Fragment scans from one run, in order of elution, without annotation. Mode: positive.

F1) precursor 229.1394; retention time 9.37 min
S, over 40%	229.1387
M, 10 to 40%	163.9656	90.9772	184.8968	214.1319	190.0720
W, up to 10%	200.9805	74.9306	149.0692	169.0051

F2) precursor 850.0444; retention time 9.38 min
S, over 40%	807.9918	850.0555
M, 10 to 40%	809.0015	675.9771	175.9832	544.9820	763.3754
W, up to 10%	187.1045	582.7886	693.9857

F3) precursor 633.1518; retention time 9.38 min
S, over 40%	633.1509
M, 10 to 40%	558.8943	355.2810	288.0079	233.1646	355.0921	372.0908	223.0712	361.8953	117.0889

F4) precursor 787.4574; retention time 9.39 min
S, over 40%	787.4640
M, 10 to 40%	184.0738	784.4949	405.2239	567.3459	780.2647
W, up to 10%	766.4754	590.3472	383.2303	706.0712

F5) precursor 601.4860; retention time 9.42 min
S, over 40%	601.4866
M, 10 to 40%	197.0104	229.0031	194.9927	214.9846	179.0022	213.0051	267.0941	230.9795	164.9805

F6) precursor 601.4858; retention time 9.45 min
S, over 40%	601.4839
M, 10 to 40%	247.0121	213.0076	179.0054	197.0095	214.9870	281.1158	198.9974	401.1477	198.0202

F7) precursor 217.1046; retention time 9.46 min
S, over 40%	217.1040
M, 10 to 40%	198.1451	171.0595
W, up to 10%	90.9783	162.9527	178.0843	80.9465	174.9588	91.0541	133.9303

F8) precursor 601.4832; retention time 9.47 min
S, over 40%	601.4876	213.0068
M, 10 to 40%	228.9995	197.0122	179.0047	180.9800	247.0063	196.9789	199.9900	182.9947

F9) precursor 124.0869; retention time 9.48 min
S, over 40%	124.0863
W, up to 10%	116.9706

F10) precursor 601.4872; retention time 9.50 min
S, over 40%	601.4850
M, 10 to 40%	229.0029	197.0130	267.0898
W, up to 10%	198.9892	213.0014	179.0000	210.9910	297.1005	164.9840

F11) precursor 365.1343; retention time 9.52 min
S, over 40%	365.1366
M, 10 to 40%	339.9102	345.2754	321.2913	324.2009	362.8191	299.8853	157.1042	290.8900	210.0992

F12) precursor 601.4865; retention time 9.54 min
S, over 40%	601.4893	213.0054
M, 10 to 40%	214.9866	229.0004	178.9991	197.0157	230.0039
W, up to 10%	216.9973	194.9987	198.9947

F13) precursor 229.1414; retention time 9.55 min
S, over 40%	229.1408
M, 10 to 40%	97.1046	99.1011	149.0847	90.9816
W, up to 10%	145.9579	186.9751	189.1144	118.9668	211.1265

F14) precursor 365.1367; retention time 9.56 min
S, over 40%	365.1333
M, 10 to 40%	226.9470	173.0799	144.0690	296.8724
W, up to 10%	162.8378	199.9850	126.0554	196.8633	363.3371

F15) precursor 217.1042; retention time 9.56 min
S, over 40%	217.1011
M, 10 to 40%	207.1718	79.0194	161.0534
W, up to 10%	150.9946	174.0760

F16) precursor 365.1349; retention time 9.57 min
S, over 40%	365.1364
M, 10 to 40%	226.9561
W, up to 10%	304.0768	282.8780	322.7083	252.8727	101.0705	318.7499	139.0750	363.1212

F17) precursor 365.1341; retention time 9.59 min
S, over 40%	365.1330
M, 10 to 40%	231.9314	133.0844
W, up to 10%	182.8864	249.9238	228.9972	186.0050	192.8604	346.2916	90.9781

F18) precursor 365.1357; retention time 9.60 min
S, over 40%	365.1365
W, up to 10%	226.9540	363.2372	298.8794	158.9623	339.1500	129.1231	282.8328	320.8555	207.1862

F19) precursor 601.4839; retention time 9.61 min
S, over 40%	601.4835
M, 10 to 40%	228.9980	197.0151	213.0057	210.9890	217.0017	214.0065	194.9966
W, up to 10%	180.9783	198.9911

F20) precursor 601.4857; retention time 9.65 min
S, over 40%	601.4858	213.0059
M, 10 to 40%	197.0104	194.9928	164.9850	214.9813	229.0025	198.9883	214.0003
W, up to 10%	314.8454

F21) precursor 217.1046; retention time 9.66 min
S, over 40%	217.1009
M, 10 to 40%	153.9380	200.0859
W, up to 10%	160.1037	137.0265	174.0682

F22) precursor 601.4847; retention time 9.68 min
S, over 40%	601.4893
M, 10 to 40%	213.0059	228.9998	197.0096	194.9965	247.0113	281.1027	179.0058	283.1041	198.9927

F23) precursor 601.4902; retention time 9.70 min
S, over 40%	601.4871
M, 10 to 40%	210.9914	194.9953	213.0141	179.0038
W, up to 10%	228.9902	214.9876	281.1098	301.0981	599.4313

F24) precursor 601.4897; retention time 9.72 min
S, over 40%	601.4831
M, 10 to 40%	213.0061	229.0008	194.9934	179.0011	199.0122	214.9871	197.0066	229.9994	231.0155

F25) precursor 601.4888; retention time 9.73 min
S, over 40%	601.4861
M, 10 to 40%	213.0055	229.0019	267.0894	197.0081	214.0095
W, up to 10%	247.0221	214.9993	210.9865	135.0414

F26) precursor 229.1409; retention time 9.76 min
S, over 40%	229.1408
M, 10 to 40%	157.1185	213.1531	148.0864	189.1160	146.1101	130.0872	208.1232
W, up to 10%	140.0262	160.0442

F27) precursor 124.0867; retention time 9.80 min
S, over 40%	124.0866
W, up to 10%	116.9732

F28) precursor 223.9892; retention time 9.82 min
S, over 40%	200.9705
M, 10 to 40%	156.9754	182.9499	201.9461	153.9541	155.9734	204.0829	137.9661	138.9646	199.9640

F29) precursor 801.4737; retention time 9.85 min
S, over 40%	801.4808
M, 10 to 40%	405.2247	419.2407
W, up to 10%	199.1330	184.0732	780.5011	797.5178	221.1152	798.5114	603.3455

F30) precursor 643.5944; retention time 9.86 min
S, over 40%	171.0117	643.5956	137.0087	601.4815
M, 10 to 40%	391.3172	603.4803	408.2942	229.0056	641.5493	121.0130

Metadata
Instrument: maXis
Run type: blank
Data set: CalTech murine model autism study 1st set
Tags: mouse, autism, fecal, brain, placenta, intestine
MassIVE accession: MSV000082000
